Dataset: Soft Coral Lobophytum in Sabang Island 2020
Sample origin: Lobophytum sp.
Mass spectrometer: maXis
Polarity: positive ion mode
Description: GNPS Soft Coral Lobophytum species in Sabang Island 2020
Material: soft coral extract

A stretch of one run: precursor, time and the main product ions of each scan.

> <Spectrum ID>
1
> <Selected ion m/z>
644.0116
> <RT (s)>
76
|| m/z || intensidad ||
|| 325.2033 || 837 ||
|| 327.2177 || 1000 ||
|| 328.2199 || 308 ||
|| 339.1819 || 760 ||
|| 340.1865 || 243 ||
|| 341.1984 || 704 ||
|| 342.2025 || 192 ||
|| 343.2159 || 252 ||
|| 602.0281 || 191 ||
|| 644.0096 || 344 ||

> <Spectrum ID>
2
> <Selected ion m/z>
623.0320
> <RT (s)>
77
|| m/z || intensidad ||
|| 331.9433 || 100 ||
|| 393.9630 || 194 ||
|| 413.9697 || 125 ||
|| 415.9655 || 115 ||
|| 455.9818 || 140 ||
|| 475.9889 || 184 ||
|| 477.9851 || 328 ||
|| 540.0039 || 842 ||
|| 558.0146 || 281 ||
|| 623.0313 || 1000 ||

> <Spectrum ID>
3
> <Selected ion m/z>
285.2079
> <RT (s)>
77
|| m/z || intensidad ||
|| 105.0392 || 650 ||
|| 107.0561 || 880 ||
|| 119.0572 || 811 ||
|| 121.0729 || 571 ||
|| 145.0766 || 1000 ||
|| 157.0778 || 625 ||
|| 159.0928 || 844 ||
|| 171.0942 || 925 ||
|| 175.0900 || 594 ||
|| 227.1606 || 568 ||

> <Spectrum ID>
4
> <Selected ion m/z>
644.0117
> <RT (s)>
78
|| m/z || intensidad ||
|| 325.2004 || 843 ||
|| 327.1812 || 215 ||
|| 327.2180 || 1000 ||
|| 328.2219 || 236 ||
|| 339.1826 || 863 ||
|| 340.1863 || 260 ||
|| 341.1970 || 982 ||
|| 342.2034 || 150 ||
|| 343.2136 || 150 ||
|| 644.0116 || 768 ||

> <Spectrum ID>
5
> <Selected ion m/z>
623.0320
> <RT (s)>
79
|| m/z || intensidad ||
|| 331.9434 || 122 ||
|| 393.9629 || 197 ||
|| 413.9706 || 142 ||
|| 415.9659 || 115 ||
|| 455.9832 || 167 ||
|| 475.9901 || 209 ||
|| 477.9852 || 346 ||
|| 540.0036 || 879 ||
|| 558.0148 || 300 ||
|| 623.0316 || 1000 ||

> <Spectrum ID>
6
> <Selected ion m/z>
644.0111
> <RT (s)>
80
|| m/z || intensidad ||
|| 325.2026 || 758 ||
|| 326.2054 || 172 ||
|| 327.2193 || 1000 ||
|| 328.2211 || 340 ||
|| 339.1850 || 859 ||
|| 340.1888 || 196 ||
|| 341.1976 || 694 ||
|| 343.2090 || 178 ||
|| 602.0206 || 205 ||
|| 644.0080 || 698 ||

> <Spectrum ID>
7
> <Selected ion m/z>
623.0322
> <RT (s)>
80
|| m/z || intensidad ||
|| 393.9634 || 185 ||
|| 413.9719 || 114 ||
|| 415.9659 || 128 ||
|| 455.9828 || 171 ||
|| 475.9899 || 189 ||
|| 477.9851 || 303 ||
|| 540.0042 || 852 ||
|| 541.0073 || 100 ||
|| 558.0156 || 281 ||
|| 623.0318 || 1000 ||

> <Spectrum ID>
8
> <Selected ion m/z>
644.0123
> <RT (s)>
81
|| m/z || intensidad ||
|| 325.2030 || 780 ||
|| 327.1837 || 191 ||
|| 327.2193 || 1000 ||
|| 328.2183 || 252 ||
|| 339.1822 || 653 ||
|| 340.1860 || 221 ||
|| 341.1988 || 672 ||
|| 342.2008 || 144 ||
|| 602.0187 || 173 ||
|| 644.0164 || 280 ||

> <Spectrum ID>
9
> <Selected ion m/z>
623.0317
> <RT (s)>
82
|| m/z || intensidad ||
|| 393.9632 || 203 ||
|| 413.9702 || 148 ||
|| 415.9657 || 133 ||
|| 455.9825 || 175 ||
|| 475.9897 || 184 ||
|| 477.9843 || 311 ||
|| 540.0039 || 851 ||
|| 541.0076 || 98 ||
|| 558.0135 || 274 ||
|| 623.0316 || 1000 ||

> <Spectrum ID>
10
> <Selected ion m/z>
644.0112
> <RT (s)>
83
|| m/z || intensidad ||
|| 325.2033 || 668 ||
|| 326.2054 || 187 ||
|| 327.1833 || 168 ||
|| 327.2202 || 1000 ||
|| 328.2208 || 296 ||
|| 339.1827 || 908 ||
|| 340.1845 || 247 ||
|| 341.1974 || 803 ||
|| 342.2000 || 162 ||
|| 644.0076 || 393 ||

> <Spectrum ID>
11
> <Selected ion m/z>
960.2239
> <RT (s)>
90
|| m/z || intensidad ||
|| 325.2048 || 62 ||
|| 327.2151 || 53 ||
|| 339.1836 || 979 ||
|| 340.1878 || 208 ||
|| 341.1968 || 736 ||
|| 342.2068 || 110 ||
|| 343.2092 || 101 ||
|| 357.1974 || 108 ||
|| 644.0116 || 1000 ||
|| 645.0162 || 191 ||

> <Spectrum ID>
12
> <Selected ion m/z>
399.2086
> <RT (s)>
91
|| m/z || intensidad ||
|| 74.8975 || 92 ||
|| 115.9301 || 377 ||
|| 133.9440 || 179 ||
|| 188.9003 || 84 ||
|| 308.9669 || 83 ||
|| 339.1822 || 542 ||
|| 340.1826 || 109 ||
|| 341.1993 || 161 ||
|| 357.1942 || 68 ||
|| 399.2069 || 1000 ||
